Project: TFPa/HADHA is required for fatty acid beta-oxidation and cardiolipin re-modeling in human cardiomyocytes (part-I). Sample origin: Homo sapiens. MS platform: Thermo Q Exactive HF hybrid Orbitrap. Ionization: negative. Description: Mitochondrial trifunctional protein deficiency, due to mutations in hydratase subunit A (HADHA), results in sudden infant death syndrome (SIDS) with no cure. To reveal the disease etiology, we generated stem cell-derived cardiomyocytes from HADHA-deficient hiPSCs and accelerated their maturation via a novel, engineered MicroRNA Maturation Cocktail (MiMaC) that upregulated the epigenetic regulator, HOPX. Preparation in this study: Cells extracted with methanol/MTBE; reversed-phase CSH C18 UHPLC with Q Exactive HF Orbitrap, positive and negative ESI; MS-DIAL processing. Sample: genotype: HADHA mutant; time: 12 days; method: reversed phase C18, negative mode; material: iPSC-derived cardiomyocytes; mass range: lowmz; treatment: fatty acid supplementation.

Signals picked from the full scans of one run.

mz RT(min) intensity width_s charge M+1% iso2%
489.2779 1.65 2.5e5 4 1 26 -
134.0712 1.65 1.4e5 11 - - -
544.3179 1.66 6.0e5 4 1 23 27
571.3378 1.66 2.7e5 4 1 29 -
212.0933 1.66 2.6e5 6 - - -
636.3498 1.66 2.4e5 4 1 32 -
494.3249 1.66 2.0e5 4 1 18 -
570.3417 1.66 2.0e5 4 - - -
650.3657 1.66 1.8e5 4 1 35 -
140.9999 1.66 4.9e5 15 1 7 -
505.2550 1.66 2.4e5 4 - - -
133.0131 1.67 7.7e5 22 - - -
212.1321 1.68 7.0e5 14 - - -
212.0212 1.68 5.0e5 6 1 15 -
122.0347 1.69 2.6e5 15 - - -
134.0348 1.69 2.6e5 39 - - -
212.0556 1.69 2.1e5 19 - - -
208.3513 1.69 1.4e5 6 - - -
178.0613 1.70 1.9e5 105 - - -
100.9323 1.71 1.5e6 3 - - -
120.0555 1.71 5.0e5 19 - - -
607.4734 1.71 2.4e5 3 1 25 -
211.2270 1.71 1.9e5 6 - - -
388.2104 1.71 1.7e5 4 - - -
212.9267 1.71 1.7e5 7 - - -
212.0184 1.72 7.3e5 18 - - -
385.2360 1.72 7.1e5 4 1 26 -
106.0398 1.72 5.9e5 13 - - -
371.2202 1.72 4.5e5 4 1 29 -
136.0505 1.72 1.7e5 2 - - -
339.2097 1.72 3.2e5 4 1 15 34
387.2153 1.72 2.8e5 4 - - -
361.1918 1.72 2.2e5 4 - - -
116.9273 1.74 1.1e6 6 - - -
134.8935 1.74 5.3e5 8 - - -
130.0399 1.74 4.7e5 118 - - -
115.9195 1.74 4.3e5 11 - - -
119.9457 1.74 3.0e5 4 - - -
243.9530 1.74 1.7e5 18 - - -
117.9275 1.74 1.4e5 22 - - -
118.0398 1.75 5.2e5 26 - - -
140.9999 1.79 4.4e5 3 - - -
241.2170 1.80 1.4e6 4 1 18 -
143.9903 1.80 1.9e5 18 - - -
127.0001 1.80 7.5e5 4 - - -
490.2811 1.80 1.5e5 4 - - -
116.9273 1.82 1.0e6 3 - - -
106.0398 1.82 5.4e5 3 - - -
489.2778 1.83 5.1e5 5 - - -
387.2752 1.83 2.3e5 6 1 15 -
246.9812 1.83 1.9e5 18 - - -
121.9428 1.83 1.8e5 14 - - -
361.2362 1.83 1.6e5 3 - - -
119.9458 1.84 4.3e5 9 - - -
245.1908 1.84 1.6e5 3 - - -
116.9273 1.85 1.0e6 3 - - -
140.9999 1.87 4.2e5 4 - - -
568.3623 1.87 1.5e5 4 1 23 -
582.3782 1.88 6.3e5 4 1 25 -
530.3253 1.88 2.0e5 4 1 34 -
115.9195 1.90 4.8e5 11 - - -
145.0509 1.90 2.5e5 96 - - -
413.2466 1.91 8.4e5 3 1 34 25
120.0555 1.91 4.4e5 13 - - -
239.0593 1.93 4.3e5 4 - - -
119.9458 1.93 3.9e5 8 - - -
480.3100 1.93 1.9e5 3 1 18 -
116.9712 1.94 2.6e5 17 - - -
122.0348 1.94 2.2e5 6 - - -
116.9274 1.96 1.0e6 4 - - -
413.2911 1.97 6.9e5 3 1 27 -
486.3803 1.97 4.7e5 4 1 37 -
399.2751 1.97 2.2e5 3 1 13 -
472.3644 1.97 1.8e5 3 - - -
108.0191 1.98 1.4e5 24 - - -
267.2329 2.00 2.8e5 7 - - -
136.8905 2.01 1.6e5 7 - - -
112.9844 2.03 1.8e5 9 - - -
368.2471 2.03 1.5e5 9 - - -
558.3336 2.04 4.0e5 4 - - -
463.3069 2.04 2.6e5 3 1 26 -
585.3536 2.04 2.4e5 3 1 31 -
519.2706 2.04 1.8e5 4 - - -
640.3371 2.04 1.4e5 3 - - -
212.0178 2.05 7.0e5 5 - - -
584.3575 2.05 1.9e5 3 - - -
560.3302 2.05 1.6e5 3 - - -
116.9333 2.05 1.5e5 12 - - -
212.1277 2.06 4.2e5 4 - - -
212.0554 2.06 2.6e5 5 - - -
650.3657 2.06 2.3e5 4 - - -
664.3817 2.06 2.2e5 3 - - -
508.3404 2.06 1.7e5 3 - - -
211.2276 2.07 1.7e5 4 - - -
212.9265 2.07 1.7e5 6 - - -
212.0148 2.08 5.3e5 6 - - -
413.2910 2.08 3.4e5 3 1 34 -
106.0398 2.09 6.1e5 17 - - -
109.0395 2.09 4.5e5 95 - - -
562.3130 2.09 3.9e5 4 1 36 -
538.2684 2.09 2.3e5 3 - - -
115.9195 2.10 5.4e5 7 - - -
116.9274 2.11 9.2e5 5 - - -
118.0399 2.11 5.1e5 7 - - -
141.0000 2.11 5.0e5 15 - - -
212.1331 2.12 6.1e5 6 1 12 -
212.0557 2.12 2.0e5 4 - - -
212.0205 2.12 5.7e5 8 - - -
558.3198 2.12 2.4e5 3 1 36 -
212.0158 2.17 6.2e5 4 - - -
119.9458 2.17 4.6e5 3 - - -
121.9428 2.17 2.0e5 6 - - -
243.9531 2.18 1.6e5 7 - - -
135.0347 2.19 1.6e5 151 - - -
212.0589 2.20 3.7e5 58 - - -
212.0933 2.20 2.3e5 8 - - -
148.0506 2.21 2.1e5 93 - - -
117.0446 2.21 1.6e5 9 - - -
116.9273 2.21 1.2e6 13 - - -
212.0864 2.21 8.1e5 80 - - -
340.2548 2.21 6.1e5 3 1 17 -
304.2573 2.21 5.6e5 3 - - -
355.2644 2.21 2.7e5 3 - - -
134.0348 2.21 2.7e5 44 - - -
313.1916 2.21 2.0e5 3 - - -
536.4742 2.21 1.5e5 2 - - -
269.0882 2.21 1.4e5 4 - - -
351.2209 2.21 1.4e5 3 - - -
132.0192 2.22 5.7e5 49 - - -
326.2392 2.22 2.7e5 3 - - -
353.2812 2.22 2.1e5 2 - - -
260.2705 2.22 1.5e5 1 - - -
511.4733 2.23 1.3e6 3 1 37 -
323.2203 2.23 8.4e5 3 1 22 -
514.4922 2.23 7.2e5 3 1 39 -
118.0399 2.23 6.1e5 63 - - -
408.2480 2.23 5.7e5 3 1 14 -
132.0556 2.23 4.7e5 134 - - -
293.1758 2.23 3.7e5 4 - - -
587.5086 2.23 3.5e5 3 1 49 -
374.2815 2.23 2.6e5 3 - - -
315.2540 2.23 2.5e5 2 - - -
344.1356 2.23 2.4e5 4 - - -
505.3755 2.23 2.2e5 4 - - -
533.4555 2.23 2.0e5 2 - - -
491.3600 2.23 1.9e5 3 - - -
449.3122 2.23 1.6e5 4 - - -
131.0352 2.23 1.6e5 22 - - -
413.2221 2.23 1.6e5 4 - - -
254.1141 2.23 1.5e5 2 - - -
256.3602 2.23 1.4e5 3 - - -
127.0001 2.23 8.1e5 53 - - -
106.0398 2.23 6.4e5 37 - - -
419.2393 2.23 3.3e5 3 - - -
212.0566 2.23 3.1e5 9 - - -
159.0667 2.23 2.2e5 145 - - -
439.3066 2.24 4.5e5 3 1 19 -
431.1935 2.24 2.0e5 3 - - -
121.0283 2.24 1.5e5 3 - - -
133.0396 2.25 1.9e5 23 - - -
358.1512 2.26 2.6e5 13 - - -
157.0510 2.26 2.6e5 139 - - -
119.9458 2.26 5.2e5 7 - - -
387.2520 2.26 3.1e5 3 - - -
171.0667 2.26 1.7e5 16 - - -
212.1308 2.27 7.6e5 44 1 11 -
112.9844 2.28 2.2e5 16 - - -
212.0967 2.29 1.5e5 12 - - -
405.2225 2.31 1.1e6 3 1 26 -
212.1283 2.31 5.1e5 2 - - -
143.9904 2.31 2.1e5 10 - - -
243.9530 2.31 1.9e5 10 - - -
393.2848 2.35 1.5e5 6 - - -
375.2753 2.38 9.9e5 3 1 24 -
365.2465 2.38 3.2e5 3 - - -
546.3184 2.38 5.0e5 3 1 21 -
522.2732 2.38 2.6e5 4 - - -
368.2470 2.38 2.2e5 6 - - -
628.3218 2.38 1.7e5 3 - - -
431.1926 2.39 1.4e5 7 - - -
108.0191 2.41 1.4e5 10 - - -
134.8935 2.41 5.5e5 18 - - -
144.0556 2.41 4.3e5 164 - - -
121.0395 2.42 2.6e5 119 - - -
136.8906 2.42 1.7e5 10 - - -
136.0505 2.42 1.4e5 6 - - -
413.2676 2.43 2.6e5 3 - - -
400.2969 2.43 1.9e5 3 - - -
491.3596 2.43 1.9e5 3 - - -
139.0059 2.43 1.4e5 11 - - -
327.2541 2.44 8.5e5 4 1 22 -
917.5477 2.44 5.0e5 3 1 51 22
349.2360 2.44 4.6e5 4 1 22 -
563.5045 2.44 3.4e5 3 1 38 -
365.2308 2.44 1.6e5 4 - - -
671.2684 2.44 1.4e6 4 1 31 28
363.2517 2.44 1.0e6 4 1 22 -
212.0157 2.44 6.9e5 4 - - -
795.2749 2.44 4.1e5 4 1 62 13
697.2904 2.44 1.4e5 4 - - -
